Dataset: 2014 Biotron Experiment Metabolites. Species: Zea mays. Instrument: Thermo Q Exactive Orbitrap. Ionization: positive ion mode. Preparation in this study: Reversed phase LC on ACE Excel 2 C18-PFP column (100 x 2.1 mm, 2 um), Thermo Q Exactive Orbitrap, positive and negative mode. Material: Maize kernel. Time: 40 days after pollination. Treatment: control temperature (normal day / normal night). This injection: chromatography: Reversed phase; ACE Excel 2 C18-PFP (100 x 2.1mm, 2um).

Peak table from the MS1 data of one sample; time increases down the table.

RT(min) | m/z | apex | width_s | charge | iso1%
0.89 | 187.108 | 8.0e5 | 2 | - | -
0.89 | 117.068 | 7.8e5 | 2 | - | -
0.89 | 238.092 | 7.0e5 | 2 | - | -
0.89 | 487.166 | 6.3e5 | 2 | - | -
0.89 | 123.066 | 6.2e5 | 2 | - | -
0.89 | 241.155 | 5.8e5 | 2 | - | -
0.89 | 91.040 | 5.7e5 | 2 | - | -
0.89 | 347.095 | 5.7e5 | 2 | - | -
0.89 | 251.076 | 5.3e5 | 2 | - | -
0.89 | 192.123 | 5.2e5 | 2 | - | -
0.89 | 253.071 | 4.7e5 | 2 | - | -
0.89 | 179.049 | 4.7e5 | 2 | - | -
0.89 | 247.081 | 4.3e5 | 2 | - | -
0.89 | 504.193 | 4.2e5 | 2 | - | -
0.89 | 113.060 | 4.1e5 | 53 | - | -
0.89 | 147.065 | 4.0e5 | 2 | - | -
0.89 | 689.211 | 4.0e5 | 2 | 1 | 36
0.89 | 241.071 | 3.8e5 | 2 | - | -
0.89 | 346.114 | 3.7e5 | 2 | - | -
0.89 | 649.219 | 3.6e5 | 2 | - | -
0.89 | 331.151 | 3.4e5 | 2 | - | -
0.89 | 103.040 | 3.4e5 | 4 | - | -
0.89 | 162.076 | 3.4e5 | 3 | - | -
0.89 | 266.123 | 3.3e5 | 2 | - | -
0.89 | 285.118 | 3.3e5 | 2 | - | -
0.89 | 620.239 | 3.3e5 | 2 | - | -
0.89 | 190.119 | 3.2e5 | 2 | - | -
0.89 | 229.071 | 3.2e5 | 2 | - | -
0.89 | 184.061 | 3.2e5 | 2 | - | -
0.89 | 81.034 | 2.8e5 | 2 | - | -
0.89 | 144.066 | 2.7e5 | 3 | - | -
0.89 | 182.048 | 2.7e5 | 2 | - | -
0.89 | 73.029 | 2.7e5 | 2 | - | -
0.89 | 286.114 | 2.6e5 | 3 | - | -
0.89 | 223.060 | 2.6e5 | 2 | - | -
0.89 | 384.150 | 2.6e5 | 2 | - | -
0.89 | 133.050 | 2.6e5 | 2 | - | -
0.89 | 295.103 | 2.5e5 | 3 | - | -
0.89 | 148.097 | 2.4e5 | 2 | - | -
0.89 | 509.148 | 2.2e5 | 1 | - | -
0.89 | 231.134 | 2.1e5 | 1 | - | -
0.89 | 153.076 | 1.9e5 | 3 | - | -
0.89 | 368.155 | 1.8e5 | 2 | - | -
0.89 | 211.060 | 1.7e5 | 2 | - | -
0.89 | 303.119 | 1.6e5 | 2 | - | -
0.89 | 147.022 | 1.6e5 | 2 | - | -
0.89 | 193.071 | 1.6e5 | 2 | - | -
0.89 | 157.050 | 1.5e5 | 9 | - | -
0.89 | 139.039 | 1.5e5 | 5 | - | -
0.89 | 315.128 | 1.4e5 | 2 | - | -
0.89 | 225.016 | 1.4e5 | 5 | - | -
0.89 | 312.129 | 1.2e5 | 2 | - | -
0.89 | 153.055 | 9.6e4 | 11 | - | -
0.89 | 143.082 | 9.2e4 | 2 | - | -
0.89 | 811.274 | 9.2e4 | 2 | - | -
0.89 | 236.149 | 1.0e6 | 2 | 1 | 9
0.89 | 129.055 | 7.8e5 | 4 | - | -
0.89 | 159.065 | 7.3e5 | 1 | - | -
0.89 | 130.086 | 7.2e5 | 2 | - | -
0.89 | 111.045 | 5.2e5 | 5 | - | -
0.89 | 246.181 | 2.0e5 | 2 | - | -
0.89 | 428.177 | 1.8e5 | 2 | - | -
0.89 | 239.114 | 1.8e5 | 2 | - | -
0.89 | 567.105 | 1.7e5 | 3 | - | -
0.89 | 558.088 | 1.5e5 | 3 | - | -
0.89 | 550.234 | 1.4e5 | 2 | - | -
0.89 | 193.049 | 1.4e5 | 2 | - | -
0.89 | 712.200 | 1.2e5 | 3 | 2 | 72
0.89 | 199.060 | 1.2e5 | 2 | - | -
0.89 | 142.087 | 1.1e5 | 7 | - | -
0.89 | 350.145 | 1.1e5 | 2 | - | -
0.89 | 306.119 | 1.1e5 | 2 | - | -
0.89 | 197.012 | 1.1e5 | 1 | - | -
0.89 | 272.134 | 1.1e5 | 2 | - | -
0.89 | 273.119 | 1.0e5 | 1 | - | -
0.89 | 386.166 | 9.6e4 | 3 | - | -
0.89 | 729.156 | 8.8e4 | 2 | - | -
0.90 | 175.108 | 9.3e5 | 3 | - | -
0.90 | 614.683 | 4.1e5 | 3 | - | -
0.90 | 541.141 | 3.9e5 | 4 | 2 | 38
0.90 | 785.241 | 3.2e5 | 2 | - | -
0.90 | 141.055 | 3.0e5 | 4 | - | -
0.90 | 126.055 | 2.2e5 | 41 | - | -
0.90 | 492.194 | 2.2e5 | 3 | - | -
0.90 | 477.164 | 1.7e5 | 3 | - | -
0.90 | 441.100 | 1.6e5 | 3 | - | -
0.90 | 525.167 | 1.4e5 | 3 | - | -
0.90 | 875.774 | 1.3e5 | 2 | - | -
0.90 | 143.034 | 1.2e5 | 47 | - | -
0.90 | 864.320 | 1.1e5 | 2 | - | -
0.90 | 212.113 | 8.5e4 | 17 | - | -
0.90 | 155.071 | 8.2e4 | 26 | - | -
0.90 | 991.334 | 7.6e4 | 2 | - | -
0.90 | 704.214 | 5.5e5 | 3 | - | -
0.90 | 146.165 | 3.1e5 | 9 | - | -
0.90 | 405.051 | 1.8e5 | 12 | - | -
0.90 | 294.003 | 1.4e5 | 4 | - | -
0.90 | 405.098 | 1.2e5 | 9 | - | -
0.90 | 182.034 | 9.6e4 | 11 | - | -
0.90 | 576.099 | 8.4e4 | 3 | - | -
